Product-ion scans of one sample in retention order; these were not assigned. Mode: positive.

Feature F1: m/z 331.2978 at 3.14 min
moz 85.102 | i 3
moz 119.090 | i 4
moz 155.145 | i 5
moz 212.203 | i 100
moz 213.201 | i 12
moz 329.157 | i 5
moz 331.299 | i 41

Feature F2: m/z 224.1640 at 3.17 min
moz 77.011 | i 10
moz 123.078 | i 19
moz 149.026 | i 9
moz 155.976 | i 13
moz 167.048 | i 10
moz 179.108 | i 13
moz 191.000 | i 19
moz 200.974 | i 9
moz 201.130 | i 11
moz 224.162 | i 100

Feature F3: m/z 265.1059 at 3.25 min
moz 108.093 | i 5
moz 109.064 | i 6
moz 147.086 | i 7
moz 150.966 | i 9
moz 168.984 | i 7
moz 177.010 | i 6
moz 192.980 | i 8
moz 226.088 | i 5
moz 232.051 | i 5
moz 265.102 | i 100

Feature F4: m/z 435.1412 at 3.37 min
moz 141.074 | i 7
moz 185.005 | i 8
moz 391.149 | i 8
moz 407.117 | i 21
moz 412.126 | i 44
moz 414.163 | i 9
moz 428.136 | i 7
moz 430.135 | i 100
moz 431.138 | i 13
moz 432.139 | i 12

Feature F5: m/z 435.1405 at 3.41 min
moz 150.984 | i 10
moz 162.986 | i 10
moz 196.991 | i 12
moz 407.123 | i 18
moz 409.154 | i 11
moz 412.123 | i 67
moz 413.120 | i 12
moz 430.137 | i 100
moz 431.143 | i 10
moz 432.140 | i 10

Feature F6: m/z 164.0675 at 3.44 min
moz 83.086 | i 11
moz 105.000 | i 8
moz 105.072 | i 8
moz 122.017 | i 9
moz 123.966 | i 9
moz 131.061 | i 3
moz 153.068 | i 13
moz 164.069 | i 100

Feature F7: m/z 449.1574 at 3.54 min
moz 131.085 | i 12
moz 149.133 | i 17
moz 405.166 | i 9
moz 421.133 | i 27
moz 423.173 | i 9
moz 426.141 | i 50
moz 427.140 | i 9
moz 444.150 | i 100
moz 445.159 | i 11
moz 446.149 | i 23

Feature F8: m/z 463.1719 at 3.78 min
moz 189.039 | i 11
moz 277.010 | i 15
moz 397.113 | i 13
moz 419.178 | i 11
moz 435.154 | i 29
moz 437.186 | i 18
moz 440.158 | i 48
moz 458.168 | i 100
moz 459.173 | i 25
moz 463.174 | i 11

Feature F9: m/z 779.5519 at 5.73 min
moz 89.060 | i 2
moz 133.087 | i 1
moz 177.112 | i 1
moz 283.265 | i 11
moz 775.596 | i 1
moz 776.606 | i 1
moz 777.504 | i 1
moz 779.552 | i 100

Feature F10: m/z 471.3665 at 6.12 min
moz 469.315 | i 11
moz 471.366 | i 100

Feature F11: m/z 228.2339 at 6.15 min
moz 129.088 | i 10
moz 228.233 | i 100

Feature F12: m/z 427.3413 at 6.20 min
moz 425.288 | i 11
moz 427.341 | i 100

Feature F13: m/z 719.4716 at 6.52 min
moz 227.201 | i 3
moz 311.297 | i 37
moz 407.190 | i 3
moz 451.220 | i 3
moz 659.471 | i 4
moz 717.475 | i 76
moz 719.470 | i 100

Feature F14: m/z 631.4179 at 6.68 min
moz 81.032 | i 2
moz 109.099 | i 1
moz 115.111 | i 2
moz 117.089 | i 2
moz 118.084 | i 1
moz 157.123 | i 1
moz 173.154 | i 1
moz 311.299 | i 4
moz 629.425 | i 27
moz 631.418 | i 100

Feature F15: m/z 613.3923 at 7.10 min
moz 81.033 | i 2
moz 99.082 | i 2
moz 275.110 | i 3
moz 303.109 | i 3
moz 311.297 | i 4
moz 312.301 | i 2
moz 541.373 | i 25
moz 542.376 | i 8
moz 610.429 | i 3
moz 613.396 | i 100

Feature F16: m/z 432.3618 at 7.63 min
moz 98.984 | i 26
moz 121.065 | i 6
moz 135.082 | i 6
moz 151.077 | i 20
moz 164.084 | i 32
moz 189.094 | i 23
moz 191.108 | i 100
moz 192.113 | i 11
moz 414.361 | i 7
moz 432.361 | i 29

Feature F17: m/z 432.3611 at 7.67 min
moz 98.985 | i 43
moz 152.085 | i 14
moz 164.085 | i 35
moz 189.089 | i 8
moz 191.108 | i 100
moz 192.112 | i 13
moz 311.296 | i 86
moz 312.303 | i 12
moz 430.379 | i 20
moz 432.359 | i 33

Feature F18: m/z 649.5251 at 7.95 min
moz 89.060 | i 13
moz 133.088 | i 4
moz 283.264 | i 4
moz 367.358 | i 100
moz 368.361 | i 26
moz 369.368 | i 4

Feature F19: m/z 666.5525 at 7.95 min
moz 133.087 | i 8
moz 367.358 | i 100
moz 368.363 | i 27
moz 369.372 | i 4
moz 497.235 | i 4
moz 649.523 | i 14
moz 650.604 | i 5
moz 663.484 | i 22
moz 664.487 | i 14
moz 666.558 | i 6

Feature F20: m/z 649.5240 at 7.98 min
moz 89.060 | i 15
moz 99.079 | i 5
moz 117.091 | i 6
moz 133.082 | i 5
moz 171.140 | i 5
moz 283.273 | i 4
moz 327.203 | i 7
moz 367.358 | i 100
moz 368.359 | i 20
moz 647.433 | i 7

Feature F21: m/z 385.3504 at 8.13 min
moz 83.067 | i 7
moz 109.067 | i 5
moz 131.090 | i 6
moz 198.224 | i 10
moz 201.130 | i 9
moz 231.215 | i 6
moz 338.341 | i 15
moz 361.165 | i 6
moz 383.339 | i 20
moz 385.353 | i 100

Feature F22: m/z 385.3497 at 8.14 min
moz 149.133 | i 10
moz 190.081 | i 12
moz 214.086 | i 11
moz 217.111 | i 8
moz 229.067 | i 10
moz 270.165 | i 20
moz 365.332 | i 13
moz 367.336 | i 11
moz 383.330 | i 49
moz 385.349 | i 100

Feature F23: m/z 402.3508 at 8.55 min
moz 121.065 | i 2
moz 136.052 | i 7
moz 137.060 | i 21
moz 138.068 | i 10
moz 150.068 | i 3
moz 163.076 | i 3
moz 177.093 | i 16
moz 178.098 | i 2
moz 191.108 | i 2
moz 402.350 | i 100

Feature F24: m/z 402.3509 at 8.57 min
moz 121.065 | i 4
moz 136.053 | i 11
moz 137.061 | i 42
moz 138.067 | i 12
moz 150.069 | i 5
moz 163.076 | i 3
moz 177.092 | i 26
moz 178.096 | i 3
moz 191.106 | i 3
moz 402.351 | i 100

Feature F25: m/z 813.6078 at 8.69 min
moz 87.044 | i 3
moz 101.058 | i 2
moz 199.171 | i 3
moz 227.203 | i 3
moz 311.296 | i 37
moz 312.299 | i 9
moz 313.301 | i 2
moz 809.655 | i 3
moz 810.668 | i 3
moz 813.608 | i 100

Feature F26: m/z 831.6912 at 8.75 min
moz 283.265 | i 79
moz 284.269 | i 15
moz 311.296 | i 100
moz 312.300 | i 19

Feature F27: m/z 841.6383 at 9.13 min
moz 255.234 | i 5
moz 256.235 | i 3
moz 283.266 | i 5
moz 284.267 | i 3
moz 311.298 | i 1
moz 585.395 | i 1
moz 613.429 | i 1
moz 837.683 | i 3
moz 838.687 | i 2
moz 841.637 | i 100

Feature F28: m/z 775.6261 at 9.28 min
moz 227.203 | i 30
moz 228.205 | i 5
moz 255.233 | i 100
moz 256.239 | i 13
moz 283.265 | i 92
moz 284.268 | i 17
moz 285.278 | i 4
moz 311.297 | i 20
moz 312.303 | i 4
moz 773.505 | i 4

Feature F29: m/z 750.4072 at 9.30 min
moz 219.096 | i 8
moz 331.145 | i 8
moz 505.187 | i 7
moz 693.349 | i 12
moz 694.354 | i 8
moz 709.382 | i 100
moz 710.384 | i 39
moz 711.381 | i 39
moz 712.386 | i 14
moz 747.521 | i 8

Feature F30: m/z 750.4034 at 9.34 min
moz 175.113 | i 5
moz 219.095 | i 9
moz 693.356 | i 10
moz 694.351 | i 8
moz 709.380 | i 100
moz 710.386 | i 36
moz 711.380 | i 33
moz 712.389 | i 15
moz 713.374 | i 7
moz 747.515 | i 6

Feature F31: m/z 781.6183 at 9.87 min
moz 283.263 | i 2
moz 284.263 | i 1
moz 312.296 | i 1
moz 525.389 | i 1
moz 777.666 | i 1
moz 778.661 | i 1
moz 781.617 | i 100

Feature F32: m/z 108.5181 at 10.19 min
moz 86.008 | i 54
moz 87.006 | i 44
moz 88.005 | i 24
moz 90.095 | i 15
moz 94.009 | i 20
moz 95.011 | i 100
moz 96.009 | i 68
moz 96.963 | i 15
moz 97.010 | i 66
moz 106.013 | i 30

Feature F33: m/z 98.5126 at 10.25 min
moz 81.999 | i 3
moz 86.005 | i 8
moz 87.005 | i 100
moz 88.006 | i 5
moz 90.947 | i 10
moz 95.012 | i 15
moz 95.985 | i 3
moz 96.010 | i 77
moz 97.010 | i 11

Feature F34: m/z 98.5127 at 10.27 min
moz 78.997 | i 5
moz 86.007 | i 16
moz 87.005 | i 61
moz 87.123 | i 5
moz 88.001 | i 9
moz 95.013 | i 16
moz 95.039 | i 5
moz 96.010 | i 100
moz 96.126 | i 4
moz 97.011 | i 4

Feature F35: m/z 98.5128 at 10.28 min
moz 76.934 | i 4
moz 86.006 | i 3
moz 87.005 | i 80
moz 90.950 | i 15
moz 95.012 | i 10
moz 96.010 | i 100
moz 97.000 | i 5

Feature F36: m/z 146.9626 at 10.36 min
moz 90.948 | i 14
moz 106.967 | i 15
moz 114.970 | i 30
moz 119.950 | i 15
moz 123.965 | i 30
moz 128.953 | i 58
moz 130.964 | i 11
moz 131.957 | i 10
moz 131.974 | i 22
moz 146.962 | i 100

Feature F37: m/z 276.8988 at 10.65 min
moz 167.939 | i 25
moz 168.927 | i 28
moz 169.932 | i 40
moz 186.936 | i 43
moz 201.924 | i 42
moz 203.943 | i 29
moz 213.926 | i 100
moz 229.938 | i 26
moz 231.937 | i 62
moz 253.880 | i 38

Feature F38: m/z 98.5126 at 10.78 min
moz 86.005 | i 11
moz 87.006 | i 38
moz 88.007 | i 15
moz 90.948 | i 9
moz 95.014 | i 14
moz 96.009 | i 100
moz 97.011 | i 11

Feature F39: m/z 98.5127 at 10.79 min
moz 79.019 | i 9
moz 86.008 | i 23
moz 87.005 | i 51
moz 87.026 | i 8
moz 93.860 | i 6
moz 95.017 | i 13
moz 96.010 | i 100

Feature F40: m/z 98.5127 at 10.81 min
moz 87.003 | i 100
moz 87.043 | i 3
moz 95.013 | i 33
moz 96.010 | i 99
moz 96.122 | i 10

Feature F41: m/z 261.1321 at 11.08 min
moz 112.870 | i 11
moz 173.985 | i 13
moz 213.081 | i 15
moz 227.902 | i 15
moz 229.148 | i 11
moz 237.939 | i 11
moz 237.982 | i 11
moz 245.897 | i 26
moz 257.047 | i 21
moz 261.132 | i 100

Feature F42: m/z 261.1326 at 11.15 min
moz 111.967 | i 8
moz 124.089 | i 11
moz 143.883 | i 14
moz 189.112 | i 11
moz 190.892 | i 6
moz 237.896 | i 11
moz 237.933 | i 11
moz 239.896 | i 9
moz 255.922 | i 10
moz 261.132 | i 100

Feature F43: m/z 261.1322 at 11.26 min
moz 83.061 | i 11
moz 105.067 | i 14
moz 141.956 | i 12
moz 144.992 | i 12
moz 148.989 | i 18
moz 172.949 | i 12
moz 189.042 | i 13
moz 197.969 | i 13
moz 237.947 | i 13
moz 261.131 | i 100

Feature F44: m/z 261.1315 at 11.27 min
moz 140.985 | i 12
moz 141.075 | i 11
moz 155.975 | i 12
moz 159.092 | i 11
moz 165.972 | i 11
moz 180.912 | i 9
moz 222.020 | i 14
moz 236.901 | i 8
moz 254.968 | i 10
moz 261.131 | i 100

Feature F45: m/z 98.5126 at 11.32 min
moz 86.007 | i 18
moz 87.005 | i 37
moz 88.954 | i 5
moz 90.948 | i 17
moz 96.010 | i 100
moz 96.116 | i 4

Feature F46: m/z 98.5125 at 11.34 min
moz 78.003 | i 16
moz 86.007 | i 53
moz 86.094 | i 13
moz 87.004 | i 56
moz 95.011 | i 9
moz 96.011 | i 100

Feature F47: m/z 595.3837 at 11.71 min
moz 85.101 | i 4
moz 93.068 | i 3
moz 106.071 | i 3
moz 173.048 | i 3
moz 311.210 | i 3
moz 311.292 | i 4
moz 509.280 | i 3
moz 576.103 | i 3
moz 593.524 | i 3
moz 595.382 | i 100

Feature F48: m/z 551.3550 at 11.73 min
moz 90.060 | i 3
moz 99.114 | i 3
moz 149.135 | i 3
moz 156.074 | i 4
moz 186.084 | i 5
moz 259.114 | i 3
moz 465.256 | i 4
moz 466.248 | i 4
moz 549.339 | i 5
moz 551.353 | i 100

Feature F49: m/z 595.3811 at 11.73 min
moz 80.056 | i 5
moz 99.043 | i 5
moz 112.051 | i 4
moz 119.084 | i 5
moz 140.044 | i 4
moz 140.100 | i 5
moz 169.195 | i 6
moz 229.204 | i 5
moz 509.272 | i 6
moz 595.385 | i 100

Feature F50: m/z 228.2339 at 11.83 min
moz 97.065 | i 11
moz 105.936 | i 12
moz 164.907 | i 14
moz 228.235 | i 100

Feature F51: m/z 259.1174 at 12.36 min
moz 97.101 | i 6
moz 115.075 | i 11
moz 130.862 | i 7
moz 209.875 | i 5
moz 229.221 | i 6
moz 230.891 | i 7
moz 240.231 | i 9
moz 259.119 | i 100

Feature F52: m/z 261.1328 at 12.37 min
moz 101.057 | i 9
moz 143.958 | i 8
moz 179.942 | i 7
moz 199.117 | i 7
moz 226.893 | i 6
moz 228.088 | i 9
moz 237.973 | i 9
moz 244.123 | i 9
moz 259.128 | i 10
moz 261.131 | i 100

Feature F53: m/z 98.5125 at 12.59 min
moz 77.998 | i 16
moz 86.006 | i 19
moz 86.104 | i 7
moz 87.004 | i 95
moz 88.954 | i 4
moz 90.949 | i 11
moz 95.012 | i 27
moz 96.009 | i 100
moz 97.010 | i 21

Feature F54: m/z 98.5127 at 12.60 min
moz 74.952 | i 3
moz 77.999 | i 12
moz 87.005 | i 73
moz 87.085 | i 3
moz 95.015 | i 13
moz 96.010 | i 100
moz 97.010 | i 4

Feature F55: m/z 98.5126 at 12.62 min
moz 77.999 | i 6
moz 86.007 | i 13
moz 87.004 | i 98
moz 88.004 | i 5
moz 90.948 | i 8
moz 93.922 | i 4
moz 95.014 | i 9
moz 96.010 | i 100
moz 97.011 | i 5

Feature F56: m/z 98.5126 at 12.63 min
moz 78.000 | i 4
moz 86.008 | i 9
moz 87.005 | i 70
moz 91.924 | i 4
moz 95.012 | i 18
moz 96.010 | i 100
moz 96.037 | i 4
moz 97.010 | i 5

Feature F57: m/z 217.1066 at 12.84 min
moz 84.960 | i 7
moz 105.034 | i 6
moz 133.984 | i 3
moz 134.979 | i 6
moz 146.960 | i 11
moz 147.970 | i 7
moz 151.935 | i 7
moz 171.944 | i 6
moz 180.941 | i 5
moz 217.106 | i 100

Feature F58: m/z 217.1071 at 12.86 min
moz 131.976 | i 9
moz 132.982 | i 10
moz 151.948 | i 11
moz 155.975 | i 8
moz 168.962 | i 8
moz 174.189 | i 8
moz 175.961 | i 15
moz 176.948 | i 14
moz 179.876 | i 14
moz 217.108 | i 100

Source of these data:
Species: Homo sapiens
MS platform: maXis
Study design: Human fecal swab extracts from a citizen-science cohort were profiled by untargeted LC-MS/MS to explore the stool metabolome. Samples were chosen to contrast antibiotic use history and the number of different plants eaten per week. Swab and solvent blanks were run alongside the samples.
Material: feces (swab extract)
Extract: 90% ethanol
Project: AMG 500 09202016
